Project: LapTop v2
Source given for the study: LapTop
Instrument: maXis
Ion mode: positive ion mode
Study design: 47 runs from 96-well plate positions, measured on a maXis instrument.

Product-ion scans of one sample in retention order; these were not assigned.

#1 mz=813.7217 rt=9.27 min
major (25–60 %): 158.964 185.144 226.954 362.922 469.931 747.567 810.599 811.101 | dominant (> 60 %): 265.962 811.604

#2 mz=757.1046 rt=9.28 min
major (25–60 %): 226.952 351.034 362.915 469.263 471.305 712.355 754.527 754.567 | dominant (> 60 %): 755.522 755.596

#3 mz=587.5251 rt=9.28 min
major (25–60 %): 180.888 191.034 226.951 275.168 369.271 371.230 545.374 572.443 | dominant (> 60 %): 261.145 303.192

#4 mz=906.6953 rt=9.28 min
major (25–60 %): 634.875 873.623 874.115 903.674 904.678 906.694 | dominant (> 60 %): 226.952 430.915 872.615 873.121

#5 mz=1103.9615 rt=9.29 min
major (25–60 %): 192.080 223.131 272.066 323.186 377.231 430.916 447.393 605.899 | dominant (> 60 %): 158.962 226.953

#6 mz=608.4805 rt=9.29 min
major (25–60 %): 197.978 226.949 226.975 267.160 590.412 605.471 606.473 | dominant (> 60 %): 265.961 589.732 608.489

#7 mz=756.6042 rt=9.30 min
major (25–60 %): 445.243 497.333 685.447 711.374 753.528 | dominant (> 60 %): 226.955 265.962 686.495 712.385 753.560

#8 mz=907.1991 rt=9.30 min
minor (5–25 %): 362.927 430.914 873.185 903.653 | major (25–60 %): 265.959 498.896 | dominant (> 60 %): 226.951 872.619 873.115 873.621

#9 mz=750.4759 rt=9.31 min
minor (5–25 %): 265.966 362.921 447.903 710.387 712.378 747.023 747.534 748.531 | major (25–60 %): 711.381 | dominant (> 60 %): 709.379

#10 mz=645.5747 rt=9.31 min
minor (5–25 %): 226.951 359.225 365.136 387.252 578.497 643.441 | major (25–60 %): 362.234 608.421 643.493 | dominant (> 60 %): 361.236

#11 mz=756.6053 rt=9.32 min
major (25–60 %): 209.119 712.367 749.147 | dominant (> 60 %): 226.951 265.959 485.282 497.319 711.357 753.532 754.526

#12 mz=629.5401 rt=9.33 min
minor (5–25 %): 97.132 226.954 261.157 318.178 345.207 347.219 375.246 376.251 590.405 | dominant (> 60 %): 317.173

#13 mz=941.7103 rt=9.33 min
minor (5–25 %): 563.345 659.374 872.592 938.654 939.631 | major (25–60 %): 265.960 362.926 430.909 685.371 | dominant (> 60 %): 226.953

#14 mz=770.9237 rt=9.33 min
minor (5–25 %): 262.257 265.966 294.942 566.890 703.561 767.573 | major (25–60 %): 362.928 430.917 498.892 | dominant (> 60 %): 226.954

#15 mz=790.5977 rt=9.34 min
minor (5–25 %): 774.255 787.668 788.575 | major (25–60 %): 226.952 362.923 757.529 787.579 788.079 | dominant (> 60 %): 756.529 757.028

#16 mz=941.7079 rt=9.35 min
minor (5–25 %): 183.069 401.948 | major (25–60 %): 129.988 158.965 265.967 629.477 685.375 779.564 938.697 | dominant (> 60 %): 226.954

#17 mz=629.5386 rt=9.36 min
major (25–60 %): 149.072 158.968 306.179 345.230 346.198 347.218 375.254 | dominant (> 60 %): 317.171 318.178 345.199

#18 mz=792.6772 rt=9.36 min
minor (5–25 %): 184.082 265.962 304.978 482.302 789.587 | major (25–60 %): 226.948 757.524 758.028 | dominant (> 60 %): 756.528 757.031

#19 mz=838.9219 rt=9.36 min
minor (5–25 %): 265.957 431.927 555.373 599.411 756.538 836.631 | major (25–60 %): 158.964 362.927 430.917 | dominant (> 60 %): 226.952

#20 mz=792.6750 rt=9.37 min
minor (5–25 %): 376.311 482.313 511.298 513.310 660.977 | major (25–60 %): 612.518 725.168 757.527 | dominant (> 60 %): 756.534 757.025

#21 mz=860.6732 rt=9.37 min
minor (5–25 %): 226.952 227.958 336.932 647.549 858.612 | major (25–60 %): 794.592 857.675 858.666 | dominant (> 60 %): 792.595 793.591

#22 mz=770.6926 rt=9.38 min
minor (5–25 %): 362.927 365.138 514.334 | major (25–60 %): 158.964 263.257 280.263 430.920 572.535 | dominant (> 60 %): 226.951 262.253

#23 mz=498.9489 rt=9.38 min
minor (5–25 %): 150.147 227.953 292.927 362.926 362.992 363.041 433.252 496.582 | dominant (> 60 %): 158.964 226.949

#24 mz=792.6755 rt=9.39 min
minor (5–25 %): 362.927 376.312 482.307 660.946 758.031 789.547 | major (25–60 %): 226.951 | dominant (> 60 %): 756.527 757.027 757.531

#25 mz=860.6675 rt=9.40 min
minor (5–25 %): 158.960 226.949 757.027 794.603 857.573 858.609 858.671 | major (25–60 %): 793.600 857.663 | dominant (> 60 %): 792.594

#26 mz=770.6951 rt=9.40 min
major (25–60 %): 265.965 365.139 498.896 572.537 590.548 752.606 | dominant (> 60 %): 226.952 262.253 362.926 430.913

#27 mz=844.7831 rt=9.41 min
minor (5–25 %): 197.979 226.950 265.959 435.345 451.359 840.659 841.592 841.661 | major (25–60 %): 434.344 | dominant (> 60 %): 433.345

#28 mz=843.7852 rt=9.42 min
minor (5–25 %): 129.991 226.951 434.352 451.354 529.326 585.356 840.659 841.602 | major (25–60 %): 265.961 | dominant (> 60 %): 433.343

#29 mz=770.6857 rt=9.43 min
minor (5–25 %): 227.959 262.256 294.943 566.889 | major (25–60 %): 362.928 430.911 498.893 572.535 767.555 | dominant (> 60 %): 226.952

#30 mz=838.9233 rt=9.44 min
minor (5–25 %): 265.964 401.942 498.899 756.538 757.025 835.569 | major (25–60 %): 362.920 430.911 566.890 | dominant (> 60 %): 226.953

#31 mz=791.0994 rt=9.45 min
minor (5–25 %): 362.929 758.026 788.068 788.186 789.551 | major (25–60 %): 226.951 757.537 789.595 | dominant (> 60 %): 756.528 757.027

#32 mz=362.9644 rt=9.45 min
major (25–60 %): 90.975 140.922 228.955 243.101 251.135 323.113 361.208 361.237 | dominant (> 60 %): 158.965 226.953

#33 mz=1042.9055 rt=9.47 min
minor (5–25 %): 158.962 227.950 294.939 498.894 566.882 1039.707 | major (25–60 %): 265.964 362.926 430.909 | dominant (> 60 %): 226.948

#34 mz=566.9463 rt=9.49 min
minor (5–25 %): 116.988 129.993 199.860 227.954 255.136 282.271 283.280 309.169 | dominant (> 60 %): 158.964 226.952

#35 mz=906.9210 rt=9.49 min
minor (5–25 %): 227.954 498.911 873.613 904.698 | major (25–60 %): 158.964 362.926 430.912 872.601 873.119 | dominant (> 60 %): 226.950

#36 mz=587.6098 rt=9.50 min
major (25–60 %): 129.988 197.978 284.145 287.169 341.905 386.177 447.328 561.390 585.541 | dominant (> 60 %): 333.199

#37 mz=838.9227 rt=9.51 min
minor (5–25 %): 294.941 499.896 702.858 836.060 | major (25–60 %): 158.966 | dominant (> 60 %): 226.952 362.923 430.911 498.909 566.888

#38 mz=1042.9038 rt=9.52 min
minor (5–25 %): 294.947 408.282 605.900 838.828 | major (25–60 %): 226.953 498.904 566.882 634.873 770.851 | dominant (> 60 %): 430.915

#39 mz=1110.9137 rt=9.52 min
minor (5–25 %): 265.959 294.938 401.936 498.896 605.912 702.864 | major (25–60 %): 158.964 362.926 430.912 | dominant (> 60 %): 226.952

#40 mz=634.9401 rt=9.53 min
minor (5–25 %): 116.102 226.898 227.953 228.017 237.154 294.941 348.221 362.927 | dominant (> 60 %): 158.963 226.950

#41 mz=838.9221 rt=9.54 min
minor (5–25 %): 229.078 333.947 362.922 364.937 498.901 498.945 802.604 | major (25–60 %): 158.964 430.913 | dominant (> 60 %): 226.951

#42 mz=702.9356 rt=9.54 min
minor (5–25 %): 90.977 159.967 203.911 362.921 362.958 401.229 430.916 700.511 | major (25–60 %): 158.961 | dominant (> 60 %): 226.952

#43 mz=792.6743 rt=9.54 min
major (25–60 %): 158.964 265.963 430.913 757.025 757.529 758.026 789.190 | dominant (> 60 %): 226.947 482.298 756.518

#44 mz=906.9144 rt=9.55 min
minor (5–25 %): 265.957 270.872 294.197 362.926 430.913 498.899 566.871 873.104 | major (25–60 %): 158.965 | dominant (> 60 %): 226.951

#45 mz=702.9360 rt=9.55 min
minor (5–25 %): 90.977 159.963 199.110 294.936 305.968 365.135 430.911 699.455 | major (25–60 %): 158.964 | dominant (> 60 %): 226.951

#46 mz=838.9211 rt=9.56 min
minor (5–25 %): 294.941 364.928 430.913 566.891 585.343 634.881 830.113 | major (25–60 %): 158.963 362.926 | dominant (> 60 %): 226.952

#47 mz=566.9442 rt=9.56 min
minor (5–25 %): 90.982 100.963 227.948 269.052 298.941 310.305 564.374 | major (25–60 %): 282.278 | dominant (> 60 %): 158.964 226.952

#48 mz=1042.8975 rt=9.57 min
minor (5–25 %): 90.975 158.964 227.961 265.959 294.936 566.888 907.429 | major (25–60 %): 362.923 430.917 | dominant (> 60 %): 226.951

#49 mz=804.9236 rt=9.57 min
minor (5–25 %): 158.963 216.918 265.963 401.941 498.897 634.875 801.588 | major (25–60 %): 362.918 430.911 | dominant (> 60 %): 226.950

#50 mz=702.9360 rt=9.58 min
minor (5–25 %): 90.974 97.026 162.139 227.953 294.931 362.927 401.228 430.907 | dominant (> 60 %): 158.965 226.951

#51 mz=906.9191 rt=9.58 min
minor (5–25 %): 227.951 286.990 498.907 566.885 568.891 872.615 | major (25–60 %): 158.965 362.924 430.914 | dominant (> 60 %): 226.951

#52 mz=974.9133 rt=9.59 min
minor (5–25 %): 838.836 906.821 | major (25–60 %): 498.905 634.876 702.859 770.848 | dominant (> 60 %): 226.954 362.928 430.915 566.882

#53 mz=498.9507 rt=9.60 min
minor (5–25 %): 90.975 158.917 159.976 191.075 229.000 252.870 367.069 433.310 | major (25–60 %): 158.966 | dominant (> 60 %): 226.951

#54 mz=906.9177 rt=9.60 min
trace (≤ 5 %): 498.897 872.613 873.100 904.639 | minor (5–25 %): 158.964 286.993 294.935 | major (25–60 %): 362.927 430.912 | dominant (> 60 %): 226.952

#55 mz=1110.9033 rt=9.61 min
minor (5–25 %): 158.962 286.988 294.934 431.914 498.905 702.853 | major (25–60 %): 362.926 430.916 566.884 | dominant (> 60 %): 226.951

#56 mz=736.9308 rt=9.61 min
minor (5–25 %): 265.958 294.944 364.923 498.896 566.877 634.883 | major (25–60 %): 158.962 362.929 430.913 | dominant (> 60 %): 226.951

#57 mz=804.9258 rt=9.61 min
minor (5–25 %): 227.949 566.891 634.875 702.869 802.590 | major (25–60 %): 158.966 362.926 430.912 498.898 | dominant (> 60 %): 226.952

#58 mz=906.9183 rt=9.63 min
trace (≤ 5 %): 770.854 | minor (5–25 %): 227.953 286.989 294.937 498.898 566.888 | major (25–60 %): 158.963 362.926 430.910 | dominant (> 60 %): 226.951

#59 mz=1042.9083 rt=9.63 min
minor (5–25 %): 635.872 906.826 | major (25–60 %): 362.925 430.910 566.882 634.867 702.856 770.845 | dominant (> 60 %): 226.950 498.899

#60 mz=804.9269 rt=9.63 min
minor (5–25 %): 158.963 227.956 294.939 362.926 363.925 498.897 566.890 702.864 | major (25–60 %): 430.910 | dominant (> 60 %): 226.950
